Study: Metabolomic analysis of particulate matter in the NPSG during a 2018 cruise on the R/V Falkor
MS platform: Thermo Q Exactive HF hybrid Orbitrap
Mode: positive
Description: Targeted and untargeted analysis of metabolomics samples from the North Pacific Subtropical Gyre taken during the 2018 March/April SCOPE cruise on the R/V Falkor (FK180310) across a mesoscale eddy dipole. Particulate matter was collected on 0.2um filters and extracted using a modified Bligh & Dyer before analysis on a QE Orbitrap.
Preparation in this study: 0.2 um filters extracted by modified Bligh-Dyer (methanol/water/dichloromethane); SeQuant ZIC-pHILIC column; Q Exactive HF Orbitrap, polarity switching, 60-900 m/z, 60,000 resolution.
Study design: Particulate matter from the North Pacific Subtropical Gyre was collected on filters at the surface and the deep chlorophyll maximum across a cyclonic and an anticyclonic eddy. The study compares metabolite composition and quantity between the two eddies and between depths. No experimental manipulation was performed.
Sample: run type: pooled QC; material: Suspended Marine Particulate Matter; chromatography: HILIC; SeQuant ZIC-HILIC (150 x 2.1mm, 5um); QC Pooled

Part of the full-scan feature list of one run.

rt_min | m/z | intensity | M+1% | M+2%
20.35 | 824.763 | 1.5e5 | - | -
20.35 | 83.536 | 1.1e5 | - | -
20.35 | 237.110 | 9.2e4 | - | -
20.36 | 542.814 | 1.6e5 | - | -
20.36 | 233.991 | 8.9e4 | - | -
20.36 | 341.157 | 8.1e4 | - | -
20.38 | 610.803 | 1.6e5 | - | -
20.38 | 142.967 | 1.2e5 | - | -
20.38 | 128.817 | 1.0e5 | - | -
20.39 | 234.077 | 1.3e5 | - | -
20.39 | 697.822 | 1.1e5 | - | -
20.39 | 506.875 | 1.1e5 | - | -
20.39 | 750.802 | 1.1e5 | - | -
20.41 | 700.765 | 1.3e5 | - | -
20.41 | 123.100 | 1.1e5 | - | -
20.42 | 64.987 | 1.2e5 | - | -
20.42 | 706.841 | 1.1e5 | - | -
20.42 | 83.015 | 1.1e5 | - | -
20.42 | 783.777 | 1.0e5 | - | -
20.42 | 227.971 | 9.0e4 | - | -
20.42 | 61.975 | 8.8e4 | - | -
20.44 | 866.759 | 2.0e5 | - | -
20.44 | 352.876 | 1.6e5 | - | -
20.44 | 110.072 | 1.3e5 | - | -
20.44 | 549.367 | 9.6e4 | - | -
20.45 | 677.775 | 1.6e5 | - | -
20.45 | 865.283 | 1.5e5 | - | -
20.45 | 604.316 | 1.1e5 | - | -
20.45 | 294.914 | 9.6e4 | - | -
20.45 | 84.012 | 8.9e4 | - | -
20.45 | 443.905 | 8.8e4 | - | -
20.47 | 594.833 | 1.4e5 | - | -
20.47 | 678.815 | 1.3e5 | - | -
20.48 | 231.116 | 2.3e5 | - | -
20.48 | 748.332 | 1.7e5 | - | -
20.48 | 540.348 | 1.4e5 | - | -
20.48 | 186.918 | 1.1e5 | - | -
20.48 | 835.757 | 1.0e5 | - | -
20.48 | 103.956 | 9.6e4 | - | -
20.48 | 188.948 | 9.3e4 | - | -
20.48 | 269.136 | 8.9e4 | - | -
20.50 | 624.330 | 1.8e5 | - | -
20.50 | 803.285 | 9.5e4 | - | -
20.50 | 109.102 | 9.2e4 | - | -
20.51 | 455.846 | 2.4e5 | - | -
20.51 | 94.930 | 1.0e5 | - | -
20.53 | 762.766 | 1.7e5 | - | -
20.53 | 235.849 | 1.3e5 | - | -
20.53 | 273.738 | 1.2e5 | - | -
20.53 | 866.721 | 1.2e5 | - | -
20.53 | 790.823 | 8.1e4 | - | -
20.56 | 544.829 | 2.1e5 | - | -
20.56 | 537.875 | 1.2e5 | - | -
20.57 | 532.814 | 3.2e5 | - | -
20.57 | 781.802 | 2.0e5 | - | -
20.57 | 103.051 | 2.0e5 | - | -
20.57 | 560.357 | 1.7e5 | - | -
20.58 | 586.785 | 2.6e5 | - | -
20.58 | 547.832 | 1.5e5 | - | -
20.58 | 124.076 | 1.5e5 | - | -
20.58 | 593.807 | 1.4e5 | - | -
20.60 | 699.797 | 1.7e5 | - | -
20.60 | 186.957 | 1.6e5 | - | -
20.60 | 602.849 | 1.6e5 | - | -
20.60 | 510.852 | 1.5e5 | - | -
20.60 | 810.771 | 1.3e5 | - | -
20.60 | 708.811 | 1.2e5 | - | -
20.60 | 84.964 | 1.1e5 | - | -
20.60 | 227.971 | 9.4e4 | - | -
20.61 | 692.749 | 1.6e5 | - | -
20.61 | 348.878 | 1.4e5 | - | -
20.61 | 798.749 | 8.8e4 | - | -
20.63 | 382.867 | 2.0e5 | - | -
20.63 | 358.854 | 1.8e5 | - | -
20.63 | 865.785 | 9.8e4 | - | -
20.63 | 98.072 | 9.4e4 | - | -
20.64 | 466.857 | 3.0e5 | - | -
20.64 | 227.294 | 2.0e5 | - | -
20.64 | 122.547 | 1.7e5 | - | -
20.64 | 128.876 | 1.2e5 | - | -
20.64 | 657.299 | 1.0e5 | - | -
20.64 | 686.767 | 9.5e4 | - | -
20.66 | 224.912 | 2.7e5 | - | -
20.66 | 721.777 | 1.3e5 | - | -
20.66 | 145.931 | 1.3e5 | - | -
20.67 | 715.798 | 2.0e5 | - | -
20.67 | 768.779 | 1.9e5 | - | -
20.67 | 80.050 | 1.4e5 | - | -
20.67 | 562.329 | 1.2e5 | - | -
20.67 | 233.992 | 1.1e5 | - | -
20.67 | 211.094 | 8.3e4 | - | -
20.69 | 374.892 | 1.9e5 | - | -
20.69 | 633.786 | 1.5e5 | - | -
20.69 | 80.954 | 1.2e5 | - | -
20.70 | 674.749 | 2.6e5 | - | -
20.70 | 248.931 | 2.0e5 | - | -
20.70 | 560.858 | 1.0e5 | - | -
20.72 | 90.526 | 1.8e5 | - | -
20.73 | 705.808 | 1.1e5 | - | -
20.75 | 782.737 | 2.4e5 | - | -
20.75 | 505.840 | 2.0e5 | - | -
20.75 | 638.777 | 1.8e5 | - | -
20.75 | 542.318 | 1.7e5 | - | -
20.75 | 143.049 | 1.6e5 | - | -
20.75 | 820.729 | 1.4e5 | - | -
20.75 | 538.811 | 1.2e5 | - | -
20.76 | 608.802 | 3.3e5 | - | -
20.76 | 252.890 | 3.3e5 | - | -
20.76 | 630.783 | 3.2e5 | - | -
20.76 | 652.762 | 3.1e5 | - | -
20.76 | 626.839 | 2.9e5 | - | -
20.76 | 710.821 | 2.8e5 | - | -
20.76 | 73.532 | 2.3e5 | - | -
20.76 | 604.318 | 1.9e5 | - | -
20.76 | 454.843 | 1.8e5 | - | -
20.76 | 664.788 | 1.7e5 | - | -
20.76 | 160.901 | 1.5e5 | - | -
20.76 | 94.930 | 1.3e5 | - | -
20.76 | 719.305 | 1.3e5 | - | -
20.78 | 714.768 | 2.1e5 | - | -
20.78 | 549.805 | 1.9e5 | - | -
20.78 | 726.789 | 1.6e5 | - | -
20.78 | 822.747 | 1.4e5 | - | -
20.80 | 421.870 | 1.2e5 | - | -
20.82 | 228.910 | 3.2e5 | - | -
20.82 | 608.777 | 2.7e5 | - | -
20.82 | 338.341 | 2.1e5 | - | -
20.82 | 633.782 | 1.3e5 | - | -
20.83 | 699.797 | 3.0e5 | - | -
20.83 | 436.841 | 2.8e5 | - | -
20.83 | 642.807 | 2.5e5 | - | -
20.83 | 571.348 | 2.0e5 | - | -
20.83 | 846.747 | 1.8e5 | - | -
20.83 | 475.874 | 1.7e5 | - | -
20.83 | 653.797 | 1.4e5 | - | -
20.83 | 129.032 | 1.3e5 | - | -
20.83 | 253.932 | 1.2e5 | - | -
20.85 | 268.902 | 2.7e5 | - | -
20.85 | 330.877 | 2.6e5 | - | -
20.85 | 784.743 | 2.5e5 | - | -
20.85 | 799.780 | 2.3e5 | - | -
20.85 | 839.798 | 2.1e5 | - | -
20.85 | 622.797 | 2.0e5 | - | -
20.85 | 778.300 | 2.0e5 | - | -
20.85 | 128.877 | 1.7e5 | - | -
20.85 | 98.072 | 1.1e5 | - | -
20.86 | 542.320 | 2.2e5 | - | -
20.86 | 809.299 | 2.0e5 | - | -
20.86 | 838.767 | 1.9e5 | - | -
20.86 | 841.771 | 1.8e5 | - | -
20.86 | 315.907 | 1.8e5 | - | -
20.86 | 780.714 | 1.4e5 | - | -
20.86 | 780.837 | 1.3e5 | - | -
20.86 | 116.071 | 1.0e5 | - | -
20.88 | 611.804 | 1.9e5 | - | -
20.89 | 629.843 | 1.8e5 | - | -
20.89 | 527.823 | 1.8e5 | - | -
20.89 | 832.314 | 1.7e5 | - | -
20.89 | 529.358 | 1.7e5 | - | -
20.89 | 726.787 | 1.3e5 | - | -
20.89 | 80.980 | 1.0e5 | - | -
20.91 | 598.843 | 2.8e5 | - | -
20.91 | 536.842 | 2.2e5 | - | -
20.91 | 895.785 | 2.1e5 | - | -
20.91 | 750.803 | 1.9e5 | - | -
20.91 | 83.038 | 1.3e5 | - | -
20.91 | 540.348 | 1.3e5 | - | -
20.91 | 316.907 | 9.7e4 | - | -
20.92 | 671.835 | 2.6e5 | - | -
20.92 | 736.747 | 2.3e5 | - | -
20.92 | 852.761 | 1.7e5 | - | -
20.92 | 721.778 | 1.5e5 | - | -
20.92 | 80.954 | 1.5e5 | - | -
20.92 | 822.746 | 1.3e5 | - | -
20.92 | 844.729 | 1.2e5 | - | -
20.94 | 227.294 | 2.1e5 | - | -
20.94 | 872.770 | 1.9e5 | - | -
20.94 | 646.810 | 1.2e5 | - | -
20.95 | 677.313 | 2.0e5 | - | -
20.95 | 857.738 | 1.7e5 | - | -
20.97 | 666.321 | 2.9e5 | - | -
20.97 | 531.834 | 2.4e5 | - | -
20.97 | 688.304 | 1.7e5 | - | -
20.97 | 719.803 | 1.4e5 | - | -
20.97 | 85.077 | 1.1e5 | - | -
20.98 | 757.789 | 2.7e5 | - | -
20.98 | 754.785 | 2.4e5 | - | -
20.98 | 90.526 | 1.8e5 | - | -
20.98 | 549.366 | 1.5e5 | - | -
20.98 | 253.932 | 1.4e5 | - | -
21.00 | 767.311 | 1.6e5 | - | -
21.00 | 717.771 | 1.2e5 | - | -
21.00 | 233.991 | 1.1e5 | - | -
21.01 | 229.950 | 9.2e4 | - | -
21.03 | 783.778 | 2.7e5 | - | -
21.03 | 845.276 | 1.9e5 | 56 | -
21.03 | 421.871 | 1.8e5 | - | -
21.03 | 242.914 | 1.5e5 | - | -
21.03 | 780.837 | 1.4e5 | - | -
21.03 | 80.050 | 1.3e5 | - | -
21.04 | 700.798 | 1.5e5 | - | -
21.04 | 726.789 | 1.4e5 | - | -
21.04 | 547.833 | 1.4e5 | - | -
21.04 | 635.822 | 1.1e5 | - | -
21.04 | 677.778 | 1.1e5 | - | -
21.05 | 624.831 | 1.9e5 | - | -
21.05 | 834.786 | 1.6e5 | - | -
21.05 | 91.543 | 1.5e5 | - | -
21.05 | 64.987 | 1.3e5 | - | -
21.07 | 684.798 | 2.4e5 | - | -
21.07 | 593.330 | 1.8e5 | - | -
21.07 | 827.739 | 1.5e5 | - | -
21.08 | 731.763 | 3.0e5 | - | -
21.08 | 235.849 | 1.3e5 | - | -
21.10 | 102.975 | 2.7e5 | - | -
21.10 | 186.957 | 2.3e5 | - | -
21.10 | 865.786 | 2.3e5 | - | -
21.10 | 549.367 | 2.0e5 | - | -
21.10 | 444.874 | 1.3e5 | - | -
21.11 | 797.808 | 2.4e5 | - | -
21.11 | 275.940 | 2.4e5 | - | -
21.11 | 790.824 | 2.2e5 | - | -
21.11 | 626.292 | 1.8e5 | - | -
21.11 | 443.904 | 1.4e5 | - | -
21.13 | 792.794 | 2.7e5 | - | -
21.13 | 129.031 | 2.7e5 | - | -
21.13 | 128.877 | 1.8e5 | - | -
21.13 | 611.804 | 1.5e5 | - | -
21.13 | 839.799 | 1.4e5 | - | -
21.13 | 209.942 | 1.3e5 | - | -
21.14 | 673.806 | 2.7e5 | - | -
21.14 | 675.780 | 1.4e5 | - | -
21.14 | 85.077 | 9.1e4 | - | -
21.16 | 88.076 | 1.5e5 | - | -
21.16 | 820.290 | 1.2e5 | - | -
21.16 | 161.999 | 1.1e5 | - | -
21.17 | 315.907 | 2.2e5 | - | -
21.17 | 795.739 | 2.1e5 | - | -
21.19 | 656.834 | 3.2e5 | - | -
21.19 | 572.820 | 3.2e5 | - | -
21.19 | 834.286 | 3.1e5 | - | -
21.19 | 292.883 | 1.7e5 | - | -
21.19 | 442.862 | 1.6e5 | - | -
21.19 | 74.061 | 1.5e5 | - | -
21.20 | 704.807 | 3.3e5 | - | -
21.20 | 637.796 | 3.2e5 | 39 | -
21.20 | 594.832 | 3.1e5 | - | -
21.20 | 540.348 | 2.3e5 | - | -
21.20 | 635.322 | 2.3e5 | - | -
21.20 | 841.770 | 2.2e5 | - | -
21.20 | 253.105 | 2.1e5 | - | -
21.20 | 783.275 | 1.2e5 | - | -
21.20 | 498.357 | 1.1e5 | - | -
21.22 | 615.814 | 3.3e5 | 49 | -
21.22 | 848.720 | 3.3e5 | - | -
21.22 | 171.099 | 2.7e5 | - | -
21.22 | 743.757 | 2.3e5 | - | -
21.22 | 845.276 | 2.1e5 | - | -
21.22 | 664.788 | 2.0e5 | - | -
21.22 | 794.266 | 1.7e5 | - | -
21.22 | 254.932 | 1.5e5 | - | -
21.22 | 699.294 | 1.5e5 | - | -
21.23 | 805.759 | 2.8e5 | - | -
21.23 | 622.797 | 2.6e5 | - | -
21.23 | 773.756 | 2.6e5 | - | -
21.23 | 784.743 | 2.3e5 | - | -
21.23 | 600.815 | 2.0e5 | - | -
21.23 | 827.741 | 1.7e5 | - | -
21.23 | 171.149 | 1.6e5 | - | -
21.25 | 781.804 | 3.2e5 | - | -
21.25 | 822.746 | 1.7e5 | - | -
21.26 | 699.797 | 3.0e5 | - | -
21.26 | 832.814 | 1.8e5 | - | -
21.26 | 801.754 | 1.6e5 | - | -
21.26 | 103.051 | 1.5e5 | - | -
21.26 | 124.087 | 1.3e5 | - | -
21.26 | 809.300 | 1.1e5 | - | -
21.28 | 624.330 | 3.0e5 | 66 | -
21.28 | 622.858 | 2.5e5 | - | -
21.28 | 604.320 | 2.3e5 | - | -
21.28 | 111.040 | 2.3e5 | - | -
21.28 | 561.806 | 1.6e5 | - | -
21.28 | 61.975 | 9.4e4 | - | -
21.29 | 788.789 | 3.0e5 | - | -
21.29 | 560.358 | 2.9e5 | - | -
21.29 | 591.858 | 2.3e5 | - | -
21.29 | 227.292 | 2.2e5 | - | -
21.29 | 888.741 | 2.0e5 | - | -
21.29 | 765.743 | 1.7e5 | - | -
21.29 | 233.992 | 1.5e5 | - | -
21.30 | 130.134 | 3.2e5 | - | -
21.30 | 872.771 | 2.5e5 | - | -
21.30 | 629.843 | 1.6e5 | - | -
21.30 | 413.874 | 1.5e5 | - | -
21.32 | 613.840 | 2.7e5 | - | -
21.32 | 129.063 | 2.4e5 | - | -
21.32 | 657.303 | 2.0e5 | - | -
21.32 | 455.846 | 1.5e5 | - | -
21.33 | 582.339 | 3.2e5 | - | -
21.33 | 713.825 | 2.9e5 | - | -
21.33 | 721.777 | 2.6e5 | - | -
21.33 | 498.357 | 1.4e5 | - | -
21.35 | 572.808 | 3.3e5 | - | -
21.35 | 90.977 | 3.1e5 | - | -
21.35 | 874.305 | 2.4e5 | - | -
21.35 | 611.805 | 1.9e5 | - | -
21.35 | 386.888 | 1.8e5 | - | -
21.35 | 121.973 | 1.4e5 | - | -
21.35 | 752.276 | 1.4e5 | - | -
21.36 | 589.824 | 2.4e5 | - | -
21.36 | 114.559 | 1.9e5 | - | -
21.36 | 426.852 | 1.1e5 | - | -
21.38 | 647.782 | 3.2e5 | - | -
21.38 | 615.312 | 2.9e5 | - | -
21.38 | 802.819 | 2.6e5 | - | -
21.38 | 827.740 | 1.8e5 | - | -
21.38 | 360.923 | 1.5e5 | - | -
21.38 | 237.110 | 1.4e5 | - | -
21.38 | 668.294 | 1.3e5 | - | -
21.39 | 531.833 | 2.7e5 | - | -
21.39 | 128.845 | 2.4e5 | - | -
21.39 | 529.358 | 1.5e5 | - | -
21.41 | 876.277 | 2.3e5 | - | -
21.41 | 196.941 | 2.2e5 | - | -
21.41 | 799.780 | 2.1e5 | - | -
21.41 | 616.816 | 1.9e5 | - | -
21.41 | 547.881 | 1.5e5 | - | -
21.41 | 810.771 | 1.4e5 | - | -
21.41 | 520.337 | 1.3e5 | - | -
21.41 | 825.269 | 1.3e5 | - | -
21.42 | 537.875 | 2.9e5 | - | -
21.44 | 755.817 | 2.6e5 | - | -
21.44 | 401.899 | 2.3e5 | - | -
21.44 | 227.296 | 2.3e5 | - | -
21.44 | 684.797 | 2.2e5 | - | -
21.44 | 525.900 | 1.9e5 | - | -
21.44 | 235.849 | 1.5e5 | - | -
21.45 | 567.843 | 2.2e5 | - | -
21.45 | 726.789 | 1.9e5 | - | -
21.45 | 558.824 | 1.6e5 | - | -
21.45 | 443.904 | 1.4e5 | - | -
21.47 | 622.358 | 3.2e5 | - | -
21.47 | 865.786 | 3.2e5 | - | -
21.47 | 803.285 | 2.9e5 | - | -
21.47 | 129.061 | 2.3e5 | - | -
21.47 | 741.285 | 2.3e5 | - | -
21.47 | 72.081 | 2.0e5 | - | -
21.47 | 551.340 | 1.5e5 | - | -
21.47 | 83.038 | 1.2e5 | - | -
21.48 | 571.348 | 3.3e5 | - | -
21.48 | 761.294 | 3.0e5 | 81 | -
21.48 | 94.547 | 3.0e5 | - | -
21.48 | 542.320 | 2.9e5 | - | -
21.48 | 593.330 | 2.6e5 | - | -
21.48 | 578.834 | 2.5e5 | - | -
21.48 | 227.292 | 2.4e5 | - | -
21.48 | 688.304 | 2.3e5 | - | -
21.48 | 506.874 | 2.1e5 | - | -
21.48 | 872.772 | 2.1e5 | - | -
21.48 | 463.873 | 2.0e5 | - | -
21.48 | 794.804 | 1.9e5 | - | -
21.48 | 438.865 | 1.6e5 | - | -
21.48 | 129.031 | 1.3e5 | - | -
21.48 | 447.348 | 1.2e5 | - | -
21.50 | 330.877 | 2.2e5 | - | -
21.50 | 540.349 | 2.2e5 | - | -
21.50 | 642.807 | 1.7e5 | - | -
21.50 | 92.037 | 1.2e5 | - | -
21.53 | 80.050 | 2.3e5 | - | -
21.54 | 166.109 | 5.9e4 | - | -
